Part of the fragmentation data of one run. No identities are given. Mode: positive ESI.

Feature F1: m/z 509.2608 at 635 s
141.0477 14
171.0616 13
226.9482 32
240.9064 13
383.2049 14
453.2710 13
453.7881 21
493.5436 16
506.5663 12
507.3237 100

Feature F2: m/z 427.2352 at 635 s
126.0118 6
158.9675 15
226.9497 22
288.3501 5
372.2940 6
385.2685 5
424.4736 11
425.2504 11
425.3578 100
425.4893 8

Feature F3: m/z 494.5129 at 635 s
158.9653 45
226.9503 100
270.3220 21
271.3163 26
413.1980 20
451.3506 19
453.7755 21
491.2960 28
492.3025 25
492.5450 61

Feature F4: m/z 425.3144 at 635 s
135.1200 100
189.1666 87
190.9004 60
235.0857 66
242.8533 66
296.0859 60
368.3611 66
381.2014 60
385.2283 60
387.2604 68

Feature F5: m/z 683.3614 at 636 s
129.9925 68
158.9668 62
226.9526 100
541.2247 59
543.9910 58
613.3309 70
615.3483 59
650.3694 65
681.3508 67
681.4987 58

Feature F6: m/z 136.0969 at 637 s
81.0701 30
92.0477 32
106.0653 35
107.0738 62
108.0780 27
120.0766 28
121.0889 100
122.0895 31
123.0916 35
134.1002 31

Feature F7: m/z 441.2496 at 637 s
125.0578 61
216.9004 71
238.9034 71
299.1661 65
305.8741 61
306.8969 70
368.2053 86
369.2217 91
385.2968 68
438.2509 100

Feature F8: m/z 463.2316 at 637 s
135.0833 41
157.0384 45
158.9646 38
164.1014 36
190.0082 34
226.9564 100
266.9076 34
275.1669 38
308.8991 36
399.7901 35

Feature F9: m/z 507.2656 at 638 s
167.0076 56
191.1263 57
226.9529 86
301.2177 60
304.9698 55
437.2361 100
438.2608 59
441.2945 91
463.3648 62
505.1379 54

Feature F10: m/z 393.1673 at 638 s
156.9433 59
158.9641 97
167.0330 39
216.9204 48
226.9479 100
324.8993 44
325.0535 47
346.7889 46
390.2689 40
391.2098 47

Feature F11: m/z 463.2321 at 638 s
142.0730 55
149.0231 53
226.9504 100
242.2818 64
271.1535 61
363.2910 53
393.2117 59
400.7328 55
423.2623 80
460.8047 57

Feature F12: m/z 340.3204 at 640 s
49.9232 83
135.0020 81
177.1162 91
200.8567 96
244.0610 85
263.2456 66
284.2856 68
304.3125 72
326.1819 100
337.9263 89

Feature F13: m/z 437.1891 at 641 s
171.0565 44
177.9836 50
185.8856 85
204.8220 47
252.8757 100
299.1346 65
300.9962 57
308.0667 61
363.3368 43
374.2706 44

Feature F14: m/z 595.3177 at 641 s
158.9636 32
184.8877 25
226.9490 35
503.2474 51
525.3079 44
549.2961 25
580.5196 27
593.2728 100
593.3253 26
593.3914 27

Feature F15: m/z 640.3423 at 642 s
156.9883 44
184.8965 52
221.9171 46
375.1951 45
431.9166 47
555.2302 49
569.3174 100
570.3233 52
581.9205 46
638.5901 51

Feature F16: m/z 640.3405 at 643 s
137.0795 72
162.1339 59
240.9066 75
283.2672 60
287.1519 61
430.9272 69
515.2418 63
569.3100 88
637.3778 72
638.3910 100

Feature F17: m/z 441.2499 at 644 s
215.0959 71
226.9545 100
240.9843 74
264.9152 65
275.1109 64
438.2375 74
438.5186 69
439.2534 64
439.2824 86
439.3263 67

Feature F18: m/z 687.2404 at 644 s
200.9588 28
226.9523 35
271.0798 53
509.1910 32
527.1998 46
642.2818 71
643.2894 26
683.4411 70
684.4406 100
685.3724 25

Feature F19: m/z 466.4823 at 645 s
190.0877 32
214.2560 32
215.0841 34
242.2502 36
265.9630 61
283.1667 31
331.1693 37
463.2948 100
463.7804 43
464.2807 90

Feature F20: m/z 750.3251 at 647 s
226.9515 2
693.3522 2
709.3793 100
710.3821 52
711.3793 45
712.3811 17
713.3875 5

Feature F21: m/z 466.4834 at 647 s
127.1489 43
158.9644 79
226.9504 50
228.2706 50
265.9601 80
275.1698 36
427.2780 67
463.2778 100
463.7803 43
464.2745 74

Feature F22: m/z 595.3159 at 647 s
184.8886 57
226.9538 64
252.8741 59
388.8446 53
442.1676 42
444.8750 39
457.3534 46
525.2928 100
526.2885 54
550.7191 41

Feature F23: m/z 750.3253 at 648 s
653.3290 3
693.3510 3
694.3610 3
695.3512 2
709.3793 100
710.3828 50
711.3817 58
712.3817 21
713.3894 5
747.8558 3

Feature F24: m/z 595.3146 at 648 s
190.0877 56
253.8738 85
295.1899 52
325.0657 58
388.8465 62
469.9248 53
525.2813 100
526.2975 95
529.3273 53
593.4040 53

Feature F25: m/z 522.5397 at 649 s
125.1134 30
270.3174 51
277.0020 31
388.8530 53
441.3002 64
442.3011 30
458.3577 31
508.4755 31
520.3348 45
520.5757 100

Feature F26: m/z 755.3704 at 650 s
200.9485 7
226.9503 8
362.9263 6
695.3499 6
709.3738 8
710.3828 41
711.3785 100
712.3823 47
713.3887 13
714.3946 6

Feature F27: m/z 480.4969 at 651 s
120.9832 6
174.9410 6
227.2766 8
236.1460 6
242.2850 6
413.2602 7
441.2980 100
442.3022 34
443.2885 7
477.3042 6

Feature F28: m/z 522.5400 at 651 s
158.9745 82
184.8879 100
270.3101 57
276.9688 59
320.8607 89
388.8494 76
439.1518 78
441.3023 58
443.3027 56
520.5833 100

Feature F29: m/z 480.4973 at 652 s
226.9588 6
228.2586 6
242.2820 10
302.6870 6
315.1559 6
329.1353 5
357.1086 5
441.2956 100
442.2991 30
477.3122 6

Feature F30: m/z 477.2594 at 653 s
228.9507 60
261.1256 63
270.9834 62
360.8792 63
395.1713 59
415.2517 59
441.2912 99
459.2983 81
474.8160 63
475.2809 100

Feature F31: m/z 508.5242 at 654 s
215.0956 14
228.0256 17
371.1641 18
437.2271 18
438.2328 18
441.2975 100
442.2976 40
442.3686 15
443.3035 16
506.3269 19

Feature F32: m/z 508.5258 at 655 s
226.9576 28
307.8012 15
322.9795 14
376.2288 15
407.9438 17
441.2987 100
442.3017 30
443.2983 18
505.8152 15
506.3176 20

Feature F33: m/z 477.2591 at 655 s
153.0487 74
173.1145 93
227.2043 78
242.2799 78
309.0489 74
359.1156 78
361.1398 83
459.2823 100
474.3526 95
474.5139 78

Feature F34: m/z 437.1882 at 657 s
214.2566 63
242.2811 62
252.8674 83
300.9643 58
351.1567 54
373.1961 73
388.8467 60
433.1976 63
434.2802 100
435.2968 68

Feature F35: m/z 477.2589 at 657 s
130.0398 51
215.0975 63
216.9200 57
281.1398 58
343.1368 58
411.1203 56
411.9237 67
474.3156 53
475.3135 99
477.2635 100

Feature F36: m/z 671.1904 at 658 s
537.2072 23
583.2430 21
593.2300 100
594.2296 21
595.2274 44
621.2239 64
622.2253 38
623.2200 33
653.2493 22
654.2545 21

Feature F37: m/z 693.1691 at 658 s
226.9516 68
322.2145 50
352.9000 53
420.8829 54
459.2178 57
556.8676 67
561.2059 58
633.2220 100
635.2941 62
691.5070 69

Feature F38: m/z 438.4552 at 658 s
135.0066 86
171.0043 73
209.0789 80
226.9464 83
256.3049 86
328.3917 74
367.9410 76
380.9566 83
436.2159 100
436.2799 91

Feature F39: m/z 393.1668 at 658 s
129.9902 55
158.9624 60
166.9996 57
226.9484 76
256.9106 48
322.8042 52
323.0438 51
362.1919 57
391.0950 56
391.2014 100

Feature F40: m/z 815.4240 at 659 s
135.0090 21
226.9461 47
265.9617 21
301.2205 26
316.1633 29
441.2956 100
442.3025 32
506.3765 21
540.8994 30
813.6678 27

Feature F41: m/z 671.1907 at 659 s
226.9517 28
493.1762 29
575.2722 26
583.2485 29
593.2302 100
594.2357 46
595.2289 46
621.2252 83
653.2518 45
669.4218 21

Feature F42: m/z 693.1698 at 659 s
271.0754 70
498.2111 55
547.2347 100
548.2822 57
597.2409 69
633.2233 81
657.2685 65
661.2458 75
675.2341 71
690.7881 67

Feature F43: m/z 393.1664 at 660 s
158.9646 55
161.1171 51
226.9460 94
256.9597 62
319.7693 53
391.1862 100

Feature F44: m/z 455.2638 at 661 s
174.0128 68
184.9912 67
189.0243 87
209.0387 73
253.0370 75
257.0670 68
369.8714 71
453.2198 67
453.3184 100
453.5170 67

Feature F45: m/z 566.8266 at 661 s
158.9637 80
226.9494 100
257.1340 14
294.9372 33
325.0588 16
362.9262 79
363.9300 28
430.9117 64
529.8028 15
563.3229 17

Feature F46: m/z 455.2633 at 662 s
251.1603 55
275.1005 58
320.8660 69
371.1702 62
389.1804 55
391.2607 56
413.2680 58
414.2872 55
439.4643 73
453.2233 100

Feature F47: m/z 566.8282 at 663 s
158.9624 49
226.9506 73
311.6997 17
362.9250 100
427.8566 26
430.9085 77
431.9167 22
564.6004 17
565.2418 30
565.3049 20

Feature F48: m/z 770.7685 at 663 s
158.9664 47
226.9516 100
337.2102 13
362.9236 19
430.9117 56
432.9141 20
498.9028 15
566.8902 25
567.9019 14
634.8760 40

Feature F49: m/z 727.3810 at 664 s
158.9702 47
226.9503 100
252.8775 65
455.3205 56
498.8974 51
592.7989 55
685.4410 93
686.4316 73
723.5505 47
725.4057 51

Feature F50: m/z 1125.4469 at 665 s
158.9620 6
226.9536 10
359.8784 4
655.2091 4
685.2111 5
693.2453 100
694.2481 43
695.2446 33
696.2449 24
697.2435 4

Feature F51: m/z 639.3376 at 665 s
207.0926 73
209.0935 46
226.9571 87
245.1040 50
554.3096 66
569.3190 100
570.3151 95
581.1962 51
625.5186 47
637.4063 77

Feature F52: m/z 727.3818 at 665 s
226.9513 72
265.9620 53
294.9333 100
523.8560 60
615.0428 55
670.4888 51
685.4411 68
724.9959 61
725.4592 75
725.6605 72

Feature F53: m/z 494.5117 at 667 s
226.9526 30
270.2831 16
326.8794 16
362.9200 18
455.3136 100
456.3127 44
491.2085 18
491.2930 19
492.3045 16
492.5479 19

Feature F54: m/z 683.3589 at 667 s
226.9518 100
279.1590 39
325.1546 31
362.9352 40
520.5956 34
614.3461 61
614.7422 34
636.8752 31
680.4247 40
681.4489 37

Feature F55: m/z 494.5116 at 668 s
158.9631 11
226.9517 32
268.3106 9
362.9199 14
455.3104 100
456.3168 18
463.7631 10
471.7860 11
492.3006 10
492.5457 22

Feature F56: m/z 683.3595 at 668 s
173.1112 33
209.0419 34
226.9480 100
243.9432 31
257.0929 31
390.8557 37
471.1853 36
581.2254 37
613.3306 47
681.4374 66

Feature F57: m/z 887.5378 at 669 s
158.9640 11
226.9530 25
250.0138 8
430.9105 9
441.2997 8
455.3132 100
456.3160 58
456.8336 11
457.3287 9
566.8782 12

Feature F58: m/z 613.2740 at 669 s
108.0799 50
195.1419 43
233.0006 53
283.3233 43
320.8591 49
430.9416 57
441.3046 79
610.3795 100
610.6479 61
611.0177 54

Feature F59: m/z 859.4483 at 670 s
95.0871 35
226.9522 62
311.9211 44
430.9226 52
438.5071 79
439.5063 69
441.2981 100
455.3073 40
625.8690 29
702.8658 33

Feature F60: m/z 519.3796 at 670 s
184.8825 21
226.9533 33
309.1962 27
318.8660 21
362.8478 25
441.3021 45
455.3101 100
484.3036 26
500.3851 23
517.3661 89

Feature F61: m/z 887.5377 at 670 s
226.9495 27
226.9736 11
362.9282 10
430.9186 11
441.2870 20
455.3113 100
456.3148 37
457.3171 19
883.5601 12
887.5317 12

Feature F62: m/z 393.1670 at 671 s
146.9796 26
149.0205 27
158.9639 100
226.9503 93
347.3095 25
362.7030 39
379.2995 25
390.2057 34
391.2018 25
391.3411 30

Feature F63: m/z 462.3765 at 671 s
158.9651 100
195.1191 30
226.9520 99
325.1250 28
330.2440 35
339.1601 28
386.2336 29
393.2078 61
459.3249 32
460.8009 43

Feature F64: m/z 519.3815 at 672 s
153.0904 43
270.3173 53
315.1659 44
441.2953 55
455.3174 83
485.3016 49
516.8458 50
517.2065 70
517.3707 100
517.5519 42

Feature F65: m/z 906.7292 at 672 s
158.9621 31
226.9512 100
265.9583 14
294.9435 16
566.8910 22
634.8737 24
702.8616 21
770.8405 15
903.5594 33
904.5617 28

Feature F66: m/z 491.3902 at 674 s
155.8858 51
216.9217 100
226.9533 80
270.3164 76
355.9702 55
427.2972 55
471.3494 53
471.7957 62
489.2345 46
489.3399 78

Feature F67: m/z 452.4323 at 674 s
136.1144 79
175.0384 74
256.2543 59
283.2603 55
287.0544 65
393.2079 100
413.2714 59
433.4358 56
434.4436 69
450.2855 61

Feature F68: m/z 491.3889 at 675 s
226.9496 95
257.2814 73
270.3225 67
324.8105 67
421.8930 76
436.4581 74
452.4747 100
488.8257 76
489.3378 97
489.4259 98

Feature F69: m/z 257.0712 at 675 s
97.1024 87
185.0755 100
255.0645 64
255.1217 67

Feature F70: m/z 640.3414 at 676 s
129.9882 47
214.1193 53
265.9721 52
283.2573 80
297.1594 50
528.8150 50
569.3103 63
570.3112 80
637.3831 100
637.4635 59

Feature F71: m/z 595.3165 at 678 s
132.9552 28
226.8862 78
320.7761 27
362.8230 62
430.7961 41
497.1336 60
498.1396 32
525.1394 100
529.1795 28
592.1802 34

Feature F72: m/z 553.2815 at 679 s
122.0271 4
226.8221 7
440.9604 4
496.9942 100
497.9973 26
498.9988 10
550.3075 17
551.0364 45
551.2521 4
551.5124 6

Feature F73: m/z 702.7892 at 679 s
158.8721 40
226.8208 100
260.9761 11
294.7677 14
362.7194 21
430.6645 84
431.6756 17
566.5607 11
699.0171 14
700.9852 47

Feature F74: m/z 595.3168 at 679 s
158.8735 21
226.8222 39
362.7399 20
440.9637 18
496.9935 81
497.9933 100
498.9958 13
524.9893 22
525.9929 13
553.0186 31

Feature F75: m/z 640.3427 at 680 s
158.8733 41
226.8199 100
231.9510 41
265.8063 58
283.1003 48
291.9123 49
342.8713 42
366.8345 43
518.9454 45
568.9844 89

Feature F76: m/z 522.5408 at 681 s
270.2389 27
320.7696 25
388.7416 60
389.7357 29
442.1780 37
455.1810 40
519.1697 27
520.3326 52
520.3902 35
520.4286 100

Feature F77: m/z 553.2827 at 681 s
441.0897 12
497.1352 51
498.1406 14
499.1251 12
550.4603 24
550.8461 9
551.0936 10
551.1263 9
551.1962 100
551.4719 27

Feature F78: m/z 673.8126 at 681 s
265.8866 100
401.8214 72
430.7902 74
469.7854 58
654.2385 57
669.7816 81
670.2156 79
671.2050 73
671.2959 57
672.2943 65

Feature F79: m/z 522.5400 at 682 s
270.3138 61
320.8598 42
388.8466 45
441.2909 48
455.3140 100
519.4706 61
519.8219 57
520.3336 43
520.4697 78
520.5813 52

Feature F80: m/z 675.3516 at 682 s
226.9532 66
235.1292 72
347.2526 70
362.9224 76
469.2940 67
469.9295 82
491.2824 65
653.2650 62
671.4706 61
673.3765 100

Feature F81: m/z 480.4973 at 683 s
141.1646 20
188.1169 23
226.9479 26
228.2673 20
256.3047 19
275.2057 21
431.4283 19
441.2959 100
442.2955 24
478.3264 34

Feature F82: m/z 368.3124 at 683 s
144.0987 17
244.8607 17
282.3148 100
283.2598 17
283.3181 35
308.3273 17
326.3426 73
327.3428 19
345.8633 17
366.2022 17

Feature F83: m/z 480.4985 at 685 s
175.9531 15
275.1072 15
317.1163 17
371.2547 17
411.2267 14
421.1979 16
441.2937 100
442.3000 45
477.1913 15
478.2135 19

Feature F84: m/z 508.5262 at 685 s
256.2661 37
270.3242 33
304.9800 37
306.9120 33
437.2356 46
441.2977 61
443.3068 35
469.3311 100
470.3322 47
505.3595 34

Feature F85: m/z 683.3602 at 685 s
478.1961 29
593.2325 100
594.2367 42
597.3115 29
621.2291 60
622.2314 30
667.2708 74
668.2653 38
669.2548 49
681.4286 31

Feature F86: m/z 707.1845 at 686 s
226.9512 65
401.9359 55
430.9124 64
495.2846 55
518.2285 56
562.1539 65
598.2553 67
625.2590 54
633.2199 100
705.4659 57

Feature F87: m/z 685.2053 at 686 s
226.9507 11
430.9061 10
534.1769 11
593.2319 24
594.2297 10
595.2189 12
596.2300 11
621.2302 23
667.2665 15
683.4337 100

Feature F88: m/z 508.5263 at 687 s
155.0696 47
171.0668 51
247.7780 50
400.9679 46
437.2447 75
441.2972 90
442.2994 51
469.3217 50
470.3327 66
506.5629 100

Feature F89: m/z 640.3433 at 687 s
173.0803 49
201.0712 60
283.2564 65
345.2309 41
513.2738 46
538.3199 41
539.3177 56
569.3224 73
570.3004 100
597.9675 41

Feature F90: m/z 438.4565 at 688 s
133.0875 89
165.0100 74
170.0922 74
215.2532 87
217.0526 77
306.0094 79
312.8918 80
318.1021 100
419.2762 82
436.2204 87

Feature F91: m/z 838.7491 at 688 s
226.9505 100
294.9396 17
362.9283 33
430.9149 32
498.8982 17
566.8911 23
702.8589 52
770.8567 23
771.4871 18
772.4834 17

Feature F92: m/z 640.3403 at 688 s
158.9618 90
200.1046 60
283.2655 100
379.0211 57
393.1642 55
569.3115 71
606.4115 65
636.4092 67
637.3931 75
638.6664 74

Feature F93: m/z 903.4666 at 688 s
158.9650 12
197.9736 11
226.9516 100
294.9373 14
431.9303 11
522.1719 11
634.8682 31
702.8687 18
770.8517 11
837.8976 12

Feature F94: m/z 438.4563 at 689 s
142.0588 72
164.1521 64
187.2283 63
191.0737 60
214.2523 61
242.2785 100
293.1211 68
301.1273 67
304.9781 69
371.2084 64

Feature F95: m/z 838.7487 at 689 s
226.9506 100
294.9379 19
362.9259 75
364.9241 13
430.9100 75
498.8983 16
566.8927 15
634.8830 16
702.8605 36
770.8456 29

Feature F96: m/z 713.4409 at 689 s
165.0125 25
226.9524 58
243.9408 26
252.8851 24
351.1502 28
622.9892 31
710.5310 34
711.4255 100
711.5711 24
713.4457 32

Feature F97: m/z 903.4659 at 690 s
158.9611 21
226.9506 100
362.9283 24
430.9139 18
469.3348 12
566.8947 21
634.8806 19
702.8553 13
770.8501 18
838.8391 12

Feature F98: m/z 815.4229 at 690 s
150.1281 51
226.9508 100
243.9474 33
283.1126 35
291.2023 39
362.9257 63
430.9095 47
812.8957 34
813.4539 40
813.6467 76

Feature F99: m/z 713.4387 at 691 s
155.0717 21
226.9550 41
267.1119 20
294.9331 19
325.0931 21
401.9427 26
574.9039 26
710.4991 21
710.5362 27
711.4257 100

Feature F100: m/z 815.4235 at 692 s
158.9630 66
206.9894 28
226.9495 100
362.9234 67
497.3046 30
498.9169 45
603.4160 35
651.8727 29
812.6917 34
813.3271 26

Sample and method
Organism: Cyanobacteria
MS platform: maXis
Preparation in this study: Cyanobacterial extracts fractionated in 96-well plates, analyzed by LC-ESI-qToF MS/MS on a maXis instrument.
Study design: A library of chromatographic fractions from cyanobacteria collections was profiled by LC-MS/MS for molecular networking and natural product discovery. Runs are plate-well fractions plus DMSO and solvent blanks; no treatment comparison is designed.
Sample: method: LC-ESI-qToF MS/MS, maXis
Data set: Cyanobacteria
MassIVE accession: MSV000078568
